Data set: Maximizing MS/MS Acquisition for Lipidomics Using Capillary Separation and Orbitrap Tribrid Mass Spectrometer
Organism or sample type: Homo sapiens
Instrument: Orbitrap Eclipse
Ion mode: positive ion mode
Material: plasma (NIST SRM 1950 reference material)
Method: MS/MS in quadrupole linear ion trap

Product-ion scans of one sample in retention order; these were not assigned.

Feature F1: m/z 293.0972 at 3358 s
STRONG: 122.9010, 293.1010, 101.0630
MEDIUM: 149.0611, 197.1060
WEAK: 275.1870, 56.9740, 233.1351, 58.9530, 191.1261

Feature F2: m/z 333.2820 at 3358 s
STRONG: 197.0721, 97.0980
MEDIUM: 148.9450, 315.2690, 133.1070, 119.0710, 71.0380, 95.1070, 57.0220, 81.0540

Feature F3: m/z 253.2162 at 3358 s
STRONG: 98.9680, 197.1010, 141.0750
MEDIUM: 95.0700, 56.9630, 81.0390, 123.0630, 109.1150, 235.0911, 97.0481

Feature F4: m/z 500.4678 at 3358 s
STRONG: 74.0340
MEDIUM: 203.1530
WEAK: 358.8280, 116.9121, 416.9380, 357.0481, 357.8201, 458.5560, 403.1170, 129.0361

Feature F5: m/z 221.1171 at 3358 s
STRONG: 91.0490, 72.9980, 92.0120, 73.9840
MEDIUM: 180.0600, 166.0961
WEAK: 57.0800, 193.9931, 138.1600, 74.9170

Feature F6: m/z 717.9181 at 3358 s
STRONG: 184.0920, 428.7131, 512.9661, 468.7390, 659.0300
MEDIUM: 608.9850, 552.9360, 387.6700, 496.7821, 356.8560

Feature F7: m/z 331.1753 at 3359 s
STRONG: 98.9441
MEDIUM: 56.9551, 229.0040, 81.0140, 96.9641, 271.0911
WEAK: 71.0690, 73.0571, 90.9280, 313.3270

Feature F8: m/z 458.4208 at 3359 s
STRONG: 127.1330, 203.1101
MEDIUM: 308.2900, 356.8101, 198.9851, 109.0670, 374.6781, 256.0860, 250.0690, 405.2630

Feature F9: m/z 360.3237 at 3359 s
STRONG: 149.0250, 128.8341, 121.1130, 164.0190, 56.9240, 109.1300, 97.0711
MEDIUM: 241.1351, 70.9730, 185.0080

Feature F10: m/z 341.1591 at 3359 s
STRONG: 99.0260, 90.9911, 72.9331
MEDIUM: 324.9240, 54.9211, 56.9411
WEAK: 81.0230, 85.0670, 269.0410, 82.9700

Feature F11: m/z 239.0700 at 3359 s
STRONG: 221.0990, 90.9980
MEDIUM: 56.9611, 73.0040, 104.9550, 89.0191, 95.0711, 123.1490, 68.9420, 161.0250

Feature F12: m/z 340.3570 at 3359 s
STRONG: 56.9530, 249.1521
MEDIUM: 267.2170, 221.0531, 164.9690, 227.1140, 97.0120, 111.0650, 149.0481, 100.1240

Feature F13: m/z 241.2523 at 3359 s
STRONG: 57.0170, 69.0571, 223.0930, 54.9190, 185.1570
MEDIUM: 213.0811, 104.9910, 157.1571, 181.0401, 96.9110

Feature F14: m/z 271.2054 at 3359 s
STRONG: 56.9830, 142.0580, 197.0890, 109.0320, 85.0360, 229.0330, 71.0210, 211.0290
MEDIUM: 95.0221, 69.0170

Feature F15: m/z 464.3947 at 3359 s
STRONG: 361.0651
MEDIUM: 431.0960, 358.9890, 343.1390, 73.0110, 171.1530
WEAK: 359.9480, 74.0350, 222.9900, 148.9000

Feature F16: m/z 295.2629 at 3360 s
STRONG: 225.0800
MEDIUM: 91.0760, 72.9891, 227.0141, 56.9990
WEAK: 249.1480, 221.1630, 277.1660, 137.1170, 222.0491

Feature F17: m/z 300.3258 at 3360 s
STRONG: 56.9250
MEDIUM: 71.0671, 282.0721, 97.0630, 85.0860, 83.0631, 68.9890, 167.0171, 239.9640, 80.9550

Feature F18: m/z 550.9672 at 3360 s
STRONG: 382.7650, 424.8290, 239.0370
MEDIUM: 466.8650, 221.1181, 240.0571, 224.9301, 222.0600, 370.1670, 296.1290

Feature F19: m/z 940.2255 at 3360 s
STRONG: 511.8201, 538.8801, 620.8901
MEDIUM: 412.6830, 578.7460, 578.2241, 427.0890, 413.0110, 356.7751, 497.0691

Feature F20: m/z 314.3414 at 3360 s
STRONG: 91.0431, 225.1001, 54.9691, 92.0260
MEDIUM: 149.0140, 81.0950, 149.9920
WEAK: 56.9901, 99.1040, 226.0181

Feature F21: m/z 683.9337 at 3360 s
STRONG: 359.0010, 355.1180, 429.1000
MEDIUM: 239.0300, 221.0730, 225.0621, 299.0150, 166.9931, 73.0840
WEAK: 341.0960

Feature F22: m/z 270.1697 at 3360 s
STRONG: 99.0640, 56.9550, 100.1030
MEDIUM: 54.9771, 158.1420, 109.0170, 196.9870, 57.9851, 88.0931, 85.0421

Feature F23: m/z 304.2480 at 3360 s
STRONG: 111.1350
MEDIUM: 69.0130, 112.9850
WEAK: 215.1800, 202.1520, 72.9280, 71.0610, 243.9610, 83.0410, 248.1081

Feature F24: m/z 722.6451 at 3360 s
STRONG: 598.5130, 576.5270, 74.1020
MEDIUM: 183.9970, 663.4330, 694.4600, 146.9201, 333.3140, 257.0570, 396.2820

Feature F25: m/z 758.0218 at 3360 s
STRONG: 184.0070, 552.9790, 299.0730
MEDIUM: 384.8660, 415.1010, 356.7300, 510.9670, 468.8850, 525.8950, 239.1000

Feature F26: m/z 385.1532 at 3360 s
STRONG: 358.8630, 227.0491, 224.9710, 241.1130
MEDIUM: 148.9641, 225.9670, 72.9611, 222.9661, 221.1131, 298.9860

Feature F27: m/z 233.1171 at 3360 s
STRONG: 56.9530
MEDIUM: 177.0790, 134.9761, 215.1260, 159.0351, 58.9481, 173.0590, 148.9810, 105.0810, 107.0630

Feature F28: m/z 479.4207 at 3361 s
STRONG: 141.9780
MEDIUM: 226.9390, 372.0610, 221.9950, 149.0551, 297.1360, 240.9331, 224.1191, 166.9950, 87.9781

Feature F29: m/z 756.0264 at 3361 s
STRONG: 184.0871
MEDIUM: 551.0200, 185.0200, 481.9110, 382.9150, 396.9290, 509.0560, 440.9071, 523.7861, 186.2211

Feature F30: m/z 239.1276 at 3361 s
STRONG: 221.1280, 91.0590, 73.0011
MEDIUM: 56.9000, 89.0430, 105.0530, 109.0410, 160.9691, 111.0250, 119.0570

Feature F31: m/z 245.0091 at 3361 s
STRONG: 54.9420, 119.0140, 171.1661, 84.0371
MEDIUM: 99.0680, 95.0320, 183.0220, 56.9570, 186.1110, 216.9200

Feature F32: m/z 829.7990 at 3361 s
STRONG: 570.5910, 523.5380
MEDIUM: 184.0540, 646.5960, 646.2921
WEAK: 770.4550, 225.0561, 272.1890, 86.1161, 645.3090

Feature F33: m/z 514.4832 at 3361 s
STRONG: 88.1000
MEDIUM: 384.9550, 356.7460, 399.0651
WEAK: 399.6870, 426.8230, 99.9520, 374.2910, 147.0931, 117.0470

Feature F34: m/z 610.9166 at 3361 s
STRONG: 356.1020, 354.9651
MEDIUM: 510.9020, 468.9550, 298.9670, 240.1170, 427.0450, 238.8840, 514.7191, 385.0400

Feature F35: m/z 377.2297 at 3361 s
STRONG: 336.1391, 101.9891
MEDIUM: 301.2401, 179.0370, 335.2581, 252.2540, 129.0400, 71.0620, 56.9670
WEAK: 318.0420

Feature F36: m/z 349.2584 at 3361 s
STRONG: 147.0800
MEDIUM: 148.8710, 56.9700, 229.2440, 331.2200, 314.2050, 98.9101, 83.0000, 306.9531, 213.0610

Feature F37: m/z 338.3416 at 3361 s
STRONG: 56.9400, 249.1911
MEDIUM: 277.1861, 165.0770, 221.1340, 267.1700, 149.0021, 192.9000, 100.0911, 97.1360

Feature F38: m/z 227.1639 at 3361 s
STRONG: 54.9741, 83.0751
MEDIUM: 72.9740
WEAK: 56.9691, 69.0480, 209.1361, 70.9770, 107.0790, 93.1291, 171.0021

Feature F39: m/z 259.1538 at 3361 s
STRONG: 123.0291
MEDIUM: 111.0960, 241.1021, 146.9940, 120.9250, 217.1790, 57.0040, 203.0980, 199.0261, 94.9560

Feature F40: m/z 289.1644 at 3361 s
STRONG: 99.0011, 121.0041, 271.2080
MEDIUM: 122.9770, 252.9480, 68.9690, 149.0211, 201.1531, 125.0640, 56.9840

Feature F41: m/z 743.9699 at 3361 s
STRONG: 538.9110, 620.8671, 511.8550, 496.8780
MEDIUM: 412.7730, 454.6950, 427.6790, 469.7151, 578.8320, 455.1100

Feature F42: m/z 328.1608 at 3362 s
STRONG: 239.1111, 221.1560
MEDIUM: 225.1281, 99.0230
WEAK: 57.0400, 220.7900, 238.2981, 73.1050, 310.1581, 70.9020

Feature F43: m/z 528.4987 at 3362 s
STRONG: 102.1010
MEDIUM: 402.8090
WEAK: 184.1330, 510.5100, 104.0640, 86.0800, 128.8411, 354.7280, 283.1610, 327.3930

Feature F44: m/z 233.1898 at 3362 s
STRONG: 57.0201, 177.0621
MEDIUM: 105.0390, 191.1130, 59.0291, 187.1860, 94.9391, 178.0410, 159.0311, 130.9870

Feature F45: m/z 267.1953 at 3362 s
STRONG: 95.0941, 233.0671, 250.1640, 57.9960, 226.1391, 110.9930, 81.0891, 69.0370, 121.9620, 70.9710

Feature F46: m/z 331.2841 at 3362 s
STRONG: 98.9710
MEDIUM: 228.9941, 91.0660, 71.0640, 85.1110, 313.1820, 109.0891, 72.9600, 81.0920
WEAK: 121.0670

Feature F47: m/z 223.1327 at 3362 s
STRONG: 148.9120
MEDIUM: 72.9461, 90.9840, 93.0340, 75.0880
WEAK: 209.0461, 177.0241, 57.0331, 163.0651, 69.0691

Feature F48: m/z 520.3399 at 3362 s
STRONG: 184.0430, 104.0881
MEDIUM: 502.3570, 166.9710, 299.9361
WEAK: 299.0210, 148.9730, 223.1610, 264.2501, 89.0621

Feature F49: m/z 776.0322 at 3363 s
STRONG: 510.9180, 715.9891, 542.9570, 468.8351, 578.8410, 514.8450, 605.9840
MEDIUM: 384.6900, 483.8260, 591.9530

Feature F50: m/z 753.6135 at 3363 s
STRONG: 184.0370
MEDIUM: 185.0420, 186.2350
WEAK: 86.0530, 550.9061, 508.8970, 696.4440, 572.5780, 124.9810, 523.9700

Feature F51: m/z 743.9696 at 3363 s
STRONG: 286.2491, 622.8250, 540.8591, 513.8420
MEDIUM: 498.8880, 456.7480, 471.7160, 183.9840, 472.1250, 527.8311

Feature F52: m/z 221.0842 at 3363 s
STRONG: 149.0220
MEDIUM: 72.9330, 91.0281, 93.0660
WEAK: 74.9430, 209.0791, 121.1350, 56.9680, 139.0350, 205.1651

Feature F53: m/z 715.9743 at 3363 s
STRONG: 510.9430, 384.7440, 426.7710, 468.8581, 606.0010, 578.9650
MEDIUM: 514.8300, 441.7990, 542.8881, 399.6640

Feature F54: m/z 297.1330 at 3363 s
STRONG: 227.0600
MEDIUM: 225.0630, 72.9921, 57.0500, 226.1170, 91.0190, 282.9250, 228.9471, 68.9871, 54.9940

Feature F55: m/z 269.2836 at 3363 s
STRONG: 98.9710
MEDIUM: 54.9071, 57.0511
WEAK: 71.0100, 83.0260, 69.0000, 97.0621, 213.1070, 94.9750, 251.2000

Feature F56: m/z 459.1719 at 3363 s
STRONG: 300.0091, 224.9290, 240.1180, 166.9771, 226.0060, 239.1980, 148.9380, 168.0200, 299.1480
MEDIUM: 383.3290

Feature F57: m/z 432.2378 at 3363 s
STRONG: 119.0411
MEDIUM: 135.0580, 99.0660, 362.0140
WEAK: 74.0690, 69.0070, 147.0260, 106.9970, 413.8951, 355.3191

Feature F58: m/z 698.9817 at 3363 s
STRONG: 239.0750, 224.9940, 295.1410, 299.0740, 221.0190, 296.0320
MEDIUM: 240.1830, 149.0761, 370.1170, 556.9531

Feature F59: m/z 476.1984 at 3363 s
STRONG: 141.9960
MEDIUM: 222.0670, 223.0071, 301.0470, 372.0390, 226.0931, 88.1120, 240.1410, 240.8680, 224.9910

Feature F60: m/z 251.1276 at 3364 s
STRONG: 58.9831
MEDIUM: 148.9840, 98.9750, 56.9320, 233.0800, 95.0450
WEAK: 152.9891, 119.9501, 191.1310, 135.0521

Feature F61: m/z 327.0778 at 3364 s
STRONG: 239.0450, 221.1470
MEDIUM: 225.0331, 98.9660
WEAK: 73.0611, 56.9051, 90.8910, 268.0831, 233.0681, 68.9770

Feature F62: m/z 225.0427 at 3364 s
STRONG: 54.9450
MEDIUM: 83.0571, 73.0100
WEAK: 100.1271, 121.0431, 68.9860, 56.9400, 97.0140, 107.0530

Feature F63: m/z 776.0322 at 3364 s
STRONG: 512.9480, 580.9810, 544.9431
MEDIUM: 428.7710, 607.8730, 718.0660, 386.9010, 470.8760, 443.8770, 594.0510

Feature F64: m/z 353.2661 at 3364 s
STRONG: 99.0721, 57.0030
MEDIUM: 233.1721, 68.9641, 83.0471, 335.2101, 70.9820, 205.0060, 95.0611, 177.0531

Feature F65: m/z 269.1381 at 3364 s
STRONG: 99.1100
MEDIUM: 57.0011, 100.0330, 158.1100, 154.0810, 71.0310, 227.9891, 85.0741, 81.0640, 124.9860

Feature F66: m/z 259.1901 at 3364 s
STRONG: 123.0620
MEDIUM: 111.0940, 217.0171, 147.0960, 129.0340, 133.0720, 101.0051, 95.0390, 105.0330, 175.1610

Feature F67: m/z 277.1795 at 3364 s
STRONG: 236.0300, 56.9940
MEDIUM: 222.0650, 221.1980, 232.2570, 90.9880, 204.1780, 260.2261, 261.1790, 165.1631

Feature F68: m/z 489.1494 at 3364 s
STRONG: 105.0620, 411.1100, 419.0690, 122.9520
MEDIUM: 418.6771, 148.9300, 400.8651, 72.9330, 319.0770, 471.3770

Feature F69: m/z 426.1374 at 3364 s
STRONG: 229.0161, 270.9760, 356.0620
MEDIUM: 383.7180, 349.0900, 101.1190, 384.0700
WEAK: 369.6601, 355.0070, 231.1591

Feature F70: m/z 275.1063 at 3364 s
STRONG: 105.0020
MEDIUM: 197.0760, 257.1740, 56.9560, 95.0560, 219.0550, 134.9471
WEAK: 163.0500, 148.9490, 121.0210

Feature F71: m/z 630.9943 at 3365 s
STRONG: 440.8370, 398.9920, 455.8580
MEDIUM: 567.1190, 548.8441, 380.9241, 422.9471, 413.9780, 372.0821, 482.8921

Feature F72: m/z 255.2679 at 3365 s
STRONG: 56.9781, 69.0400, 142.1390, 54.9840, 114.0980
MEDIUM: 95.0920, 237.1550, 199.1760, 213.0850, 195.0630

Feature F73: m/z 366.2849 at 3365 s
STRONG: 56.9920, 58.8961, 97.0101
MEDIUM: 83.0870, 157.0280, 121.0941, 88.0180, 306.3030, 89.1121, 99.0980

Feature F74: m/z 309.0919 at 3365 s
STRONG: 58.9800, 122.9751
MEDIUM: 56.9580
WEAK: 249.1500, 117.0911, 212.8630, 207.0430, 211.1320, 95.0311, 151.1220

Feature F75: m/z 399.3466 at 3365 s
STRONG: 267.2460, 358.8100, 249.1510, 277.1870
MEDIUM: 373.0270, 356.8950, 56.9041, 199.0660, 221.0860, 239.0860

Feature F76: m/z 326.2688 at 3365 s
STRONG: 242.0570
MEDIUM: 58.9490, 56.9790, 88.0950
WEAK: 284.1971, 182.9781, 117.1200, 165.1180, 71.0300, 121.0731

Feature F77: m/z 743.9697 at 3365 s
STRONG: 184.0531
MEDIUM: 623.9340, 541.9240, 540.8420, 622.9271, 513.8440, 456.7951, 430.5110, 287.2350, 528.3590

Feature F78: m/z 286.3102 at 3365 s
STRONG: 56.9631
MEDIUM: 85.0601, 240.9210, 135.1791, 69.0491, 71.0281, 269.0701, 83.0110, 142.0641, 268.0920

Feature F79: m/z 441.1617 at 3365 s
STRONG: 99.0160
MEDIUM: 352.1300, 370.6671
WEAK: 355.0100, 398.9200, 357.0811, 385.2200, 371.1370, 102.1101, 381.0981

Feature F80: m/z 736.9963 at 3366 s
STRONG: 552.9750, 658.8821, 525.9291, 510.8271, 426.6951, 619.9791
MEDIUM: 399.7120, 483.8900, 468.7500, 356.6620

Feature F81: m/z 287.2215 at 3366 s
STRONG: 99.0210, 69.0040, 111.1250, 269.0940
MEDIUM: 135.0890, 124.9060, 161.0021, 175.0741, 177.1451, 83.0530

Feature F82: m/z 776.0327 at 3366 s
STRONG: 719.0010, 513.8170, 429.8060, 401.7921, 546.0201, 428.6770
MEDIUM: 609.0220, 518.0391, 516.5450, 587.6900

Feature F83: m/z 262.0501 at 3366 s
STRONG: 177.8781
MEDIUM: 99.0080, 158.9600, 56.9960, 148.9181, 201.8950, 233.9960, 217.9811, 96.8931, 215.9911

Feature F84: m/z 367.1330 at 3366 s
STRONG: 101.1050, 198.0690
MEDIUM: 196.9710, 353.8191
WEAK: 58.9540, 97.0900, 56.9611, 199.1740, 153.1490, 178.9051

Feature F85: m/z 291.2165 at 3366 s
STRONG: 121.0181
MEDIUM: 197.0051, 105.0520, 95.1311, 122.9641
WEAK: 134.9860, 58.9830, 137.0700, 175.0270, 231.1070

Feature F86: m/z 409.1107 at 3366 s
STRONG: 228.9830, 271.1140
WEAK: 349.0490, 352.9400, 95.1330, 354.8700, 246.9500, 69.0890, 70.9920, 121.0731

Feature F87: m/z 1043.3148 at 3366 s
STRONG: 552.9470, 468.7860, 525.8500, 511.0091
MEDIUM: 584.9380, 441.8620, 384.7410, 425.7680, 483.9780, 385.0810

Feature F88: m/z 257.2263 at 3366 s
STRONG: 183.1051, 56.9180
MEDIUM: 70.9071, 69.0631, 229.2000, 54.9280, 201.1181, 147.0860, 95.0351, 108.0350

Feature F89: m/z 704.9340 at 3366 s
STRONG: 184.0390
MEDIUM: 538.9431, 427.8011, 185.0790, 578.8220, 511.8470, 620.9590
WEAK: 454.7031, 400.8870, 468.8630

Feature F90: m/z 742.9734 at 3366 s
STRONG: 537.9531, 619.8641, 510.8790
MEDIUM: 495.8620, 468.7251, 411.9001, 426.4840, 410.9150, 184.1480, 453.8961

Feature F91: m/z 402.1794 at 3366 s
STRONG: 98.9601, 226.0141, 225.0670
MEDIUM: 240.0650, 295.9940, 296.3390, 222.0890, 100.0910, 300.0990, 239.0670

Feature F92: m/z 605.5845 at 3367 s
STRONG: 570.5621, 346.2760, 299.2480
MEDIUM: 83.1180, 95.0371, 541.8640, 430.7661, 457.8981, 265.1360, 402.7180

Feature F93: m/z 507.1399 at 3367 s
STRONG: 381.7030, 122.9830
MEDIUM: 123.9960, 353.7500, 423.9010, 354.0901, 184.2150, 412.1410, 367.9831
WEAK: 473.2991

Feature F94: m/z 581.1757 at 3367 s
STRONG: 465.8120, 423.6520, 412.1081, 197.0420
MEDIUM: 411.1590, 507.8021, 424.0440, 382.1310, 354.1140, 197.9911

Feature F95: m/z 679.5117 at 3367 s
STRONG: 679.5090
MEDIUM: 661.6120
WEAK: 471.9071, 552.4420, 511.0590, 556.2820, 455.2861, 336.3330, 361.2461, 209.0400

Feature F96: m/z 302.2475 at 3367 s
STRONG: 98.9880
MEDIUM: 213.0620, 141.0010, 54.9670
WEAK: 57.0070, 137.0660, 163.0471, 85.0470, 83.0440, 105.0270

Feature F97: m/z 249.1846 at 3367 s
STRONG: 56.9540, 81.1080, 231.9040, 232.2961, 101.0740
MEDIUM: 161.9291, 166.0290, 160.9500, 190.1420, 118.9911

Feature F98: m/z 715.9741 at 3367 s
STRONG: 428.7631, 581.0421, 523.8740, 512.9160, 386.9820
MEDIUM: 566.0120, 513.2460, 607.9601, 566.9191, 516.8831

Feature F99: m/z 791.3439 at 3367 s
STRONG: 184.0500
MEDIUM: 315.2040, 314.2981, 775.3720
WEAK: 775.0620, 230.1450, 733.5511, 739.6021, 121.0890, 599.1780

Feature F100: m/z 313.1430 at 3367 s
STRONG: 203.0790, 139.0901, 121.1140
MEDIUM: 149.0370, 90.9940, 71.0421, 226.0810, 56.9891, 92.0150, 80.9810
